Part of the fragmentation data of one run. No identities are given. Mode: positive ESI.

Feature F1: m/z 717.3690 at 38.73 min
picco 163.2091 int. 12, picco 179.0558 int. 14, picco 184.0718 int. 20, picco 217.0773 int. 43, picco 219.1360 int. 42, picco 311.2483 int. 13, picco 405.2466 int. 22, picco 433.3126 int. 30, picco 471.3204 int. 9, picco 481.4781 int. 22, picco 482.2401 int. 100, picco 484.2812 int. 17, picco 503.3316 int. 30, picco 522.3287 int. 30, picco 575.6245 int. 11, picco 576.6346 int. 16, picco 581.4229 int. 12, picco 602.9266 int. 10, picco 632.1450 int. 31, picco 644.3053 int. 26, picco 657.5193 int. 17, picco 659.4971 int. 16, picco 661.2900 int. 12, picco 679.3435 int. 11, picco 698.9337 int. 48, picco 699.6345 int. 39, picco 700.4913 int. 54, picco 701.3044 int. 10

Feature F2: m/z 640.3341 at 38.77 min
picco 202.0317 int. 5, picco 246.0673 int. 28, picco 283.1092 int. 10, picco 296.0509 int. 11, picco 312.2849 int. 11, picco 326.1246 int. 11, picco 352.2765 int. 19, picco 357.3519 int. 12, picco 400.1773 int. 21, picco 458.2582 int. 8, picco 494.1420 int. 11, picco 520.1509 int. 18, picco 524.8362 int. 38, picco 526.6455 int. 13, picco 535.8913 int. 27, picco 542.4445 int. 40, picco 557.0721 int. 13, picco 560.2459 int. 7, picco 580.0934 int. 18, picco 581.1399 int. 26, picco 582.4682 int. 55, picco 584.3002 int. 100, picco 594.6484 int. 19, picco 596.6583 int. 40, picco 597.4868 int. 7, picco 613.2256 int. 13, picco 622.1312 int. 37, picco 632.1730 int. 15

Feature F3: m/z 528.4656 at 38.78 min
picco 225.9454 int. 9, picco 281.1519 int. 5, picco 308.2891 int. 9, picco 311.2506 int. 9, picco 367.2888 int. 10, picco 375.2504 int. 6, picco 385.0570 int. 13, picco 399.1444 int. 6, picco 410.3045 int. 8, picco 414.0395 int. 7, picco 416.4171 int. 16, picco 424.2541 int. 7, picco 436.2198 int. 5, picco 441.0682 int. 7, picco 443.1326 int. 16, picco 452.4627 int. 7, picco 455.2261 int. 11, picco 468.4488 int. 17, picco 470.3469 int. 16, picco 471.5306 int. 9, picco 486.3558 int. 12, picco 493.5067 int. 9, picco 496.2159 int. 14, picco 509.6202 int. 8, picco 510.4812 int. 58, picco 511.2967 int. 100, picco 512.4293 int. 6, picco 520.5786 int. 6

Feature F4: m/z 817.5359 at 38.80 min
picco 113.9268 int. 2, picco 127.1249 int. 2, picco 140.9610 int. 2, picco 163.1092 int. 20, picco 184.0705 int. 19, picco 185.0742 int. 4, picco 205.7770 int. 2, picco 219.1710 int. 100, picco 263.1813 int. 2, picco 278.8629 int. 3, picco 289.0874 int. 2, picco 470.6996 int. 3, picco 506.8401 int. 3, picco 510.1476 int. 3

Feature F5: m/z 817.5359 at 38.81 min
picco 219.2119 int. 5, picco 431.2925 int. 3, picco 457.2271 int. 5, picco 481.2565 int. 6, picco 546.0876 int. 2, picco 576.3175 int. 79, picco 632.2675 int. 100, picco 687.3175 int. 3, picco 688.4686 int. 20, picco 754.7556 int. 2, picco 756.7728 int. 2, picco 799.5059 int. 9, picco 800.5023 int. 4

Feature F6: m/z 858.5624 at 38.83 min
picco 183.9457 int. 25, picco 265.0846 int. 19, picco 477.1235 int. 13, picco 549.5424 int. 13, picco 639.6836 int. 28, picco 651.6296 int. 41, picco 672.0682 int. 21, picco 672.7910 int. 36, picco 673.6191 int. 40, picco 699.6420 int. 20, picco 738.5552 int. 15, picco 742.5503 int. 21, picco 757.4182 int. 21, picco 761.8853 int. 21, picco 762.7236 int. 26, picco 771.5646 int. 100, picco 773.7024 int. 51, picco 775.0624 int. 20, picco 776.3110 int. 14, picco 797.5886 int. 22, picco 798.2949 int. 20, picco 799.4764 int. 46, picco 800.8904 int. 19, picco 813.9054 int. 22, picco 822.5188 int. 18, picco 839.8578 int. 59, picco 840.8529 int. 55, picco 841.6133 int. 61

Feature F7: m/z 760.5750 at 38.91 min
picco 183.9895 int. 100, picco 280.9929 int. 6, picco 282.1205 int. 4, picco 283.1268 int. 3, picco 355.0723 int. 2, picco 431.1323 int. 4, picco 504.3914 int. 5, picco 505.1506 int. 5, picco 522.3534 int. 65, picco 547.3820 int. 4, picco 575.5551 int. 3, picco 619.4915 int. 8, picco 675.2701 int. 3, picco 676.3074 int. 3, picco 724.4323 int. 2, picco 742.6759 int. 18, picco 743.5985 int. 7

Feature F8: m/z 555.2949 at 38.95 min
picco 387.1088 int. 18, picco 443.1704 int. 100, picco 499.2321 int. 38

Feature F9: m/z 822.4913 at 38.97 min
picco 184.0703 int. 4, picco 219.1708 int. 8, picco 343.1586 int. 1, picco 386.1628 int. 47, picco 604.3265 int. 46, picco 639.4853 int. 1, picco 822.4901 int. 100

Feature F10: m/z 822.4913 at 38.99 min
picco 386.1093 int. 34, picco 604.3493 int. 100, picco 763.5670 int. 4

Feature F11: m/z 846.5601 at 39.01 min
picco 368.2244 int. 8, picco 416.3621 int. 19, picco 477.4702 int. 14, picco 482.4042 int. 12, picco 503.4663 int. 11, picco 504.5126 int. 14, picco 506.2681 int. 14, picco 532.5140 int. 9, picco 566.4492 int. 11, picco 590.2317 int. 10, picco 605.8684 int. 9, picco 628.4319 int. 12, picco 661.7186 int. 84, picco 663.6913 int. 11, picco 705.5347 int. 21, picco 744.8726 int. 16, picco 748.7794 int. 16, picco 757.3663 int. 13, picco 758.4659 int. 23, picco 759.3715 int. 16, picco 787.0427 int. 30, picco 787.6521 int. 100, picco 795.5538 int. 9, picco 810.9235 int. 26, picco 817.9771 int. 11, picco 819.6677 int. 10, picco 828.5757 int. 99, picco 829.5676 int. 15

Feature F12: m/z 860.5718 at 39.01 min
picco 94.1014 int. 5, picco 95.8700 int. 7, picco 98.9924 int. 6, picco 103.8811 int. 7, picco 168.2156 int. 5, picco 184.0703 int. 100, picco 185.0770 int. 8, picco 186.0738 int. 6, picco 207.9958 int. 7, picco 222.9958 int. 6, picco 264.2640 int. 16, picco 337.9928 int. 7, picco 463.2173 int. 7, picco 502.1821 int. 7, picco 528.8632 int. 6, picco 563.3858 int. 6, picco 678.0991 int. 6, picco 678.9086 int. 8, picco 684.4031 int. 6, picco 745.3067 int. 7, picco 773.4965 int. 17, picco 809.1819 int. 7

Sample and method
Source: Homo sapiens
MS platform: LTQ Orbitrap Velos
Strain: Calu-3
Treatment: mock infection
Material: cultured lung cells, lipid extract
Method: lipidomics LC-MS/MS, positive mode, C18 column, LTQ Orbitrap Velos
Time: 12 h
Extract: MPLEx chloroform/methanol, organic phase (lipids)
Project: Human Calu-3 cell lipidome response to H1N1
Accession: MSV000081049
